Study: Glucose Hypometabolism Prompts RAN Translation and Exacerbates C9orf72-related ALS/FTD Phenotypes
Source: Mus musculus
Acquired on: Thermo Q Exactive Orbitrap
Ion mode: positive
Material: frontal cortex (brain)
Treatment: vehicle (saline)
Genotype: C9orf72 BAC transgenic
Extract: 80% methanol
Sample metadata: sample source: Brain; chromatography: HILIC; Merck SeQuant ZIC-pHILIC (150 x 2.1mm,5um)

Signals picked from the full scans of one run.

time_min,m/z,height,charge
17.22,204.044,1.1e5,-
17.22,141.090,2.3e4,-
17.24,227.060,3.4e5,-
17.24,121.076,2.0e4,-
17.27,162.034,7.9e4,-
17.27,418.891,3.2e4,-
17.27,178.143,2.3e4,-
17.29,146.018,3.3e4,-
17.31,346.981,4.1e4,-
17.31,187.037,2.7e4,-
17.31,315.969,2.2e4,-
17.33,293.987,6.3e4,-
17.33,234.917,2.7e4,-
17.33,307.017,2.0e4,-
17.36,100.075,2.0e5,-
17.36,124.039,7.2e4,-
17.36,351.936,5.7e4,-
17.36,134.071,4.4e4,-
17.38,107.070,2.4e5,-
17.38,153.065,3.8e4,-
17.38,164.070,2.6e4,-
17.38,210.169,2.0e4,-
17.40,264.010,6.9e4,-
17.40,216.011,4.6e4,-
17.40,253.179,2.4e4,-
17.40,135.101,2.3e4,-
17.45,258.021,4.6e4,-
17.47,88.075,2.1e5,-
17.47,185.114,8.6e4,-
17.47,198.000,8.5e4,-
17.47,393.296,6.7e4,-
17.47,452.879,6.2e4,-
17.47,375.936,3.6e4,-
17.47,193.094,2.6e4,-
17.49,197.016,2.0e4,-
17.52,322.909,3.6e4,-
17.54,275.977,7.0e4,-
17.54,168.945,6.4e4,-
17.54,245.070,4.4e4,-
17.54,536.860,2.6e4,-
17.54,162.055,2.5e4,-
29.46,149.082,3.6e5,-
29.60,149.082,2.1e4,-
29.72,149.082,3.9e5,-
29.72,82.052,3.9e5,-
29.72,161.081,1.8e5,-
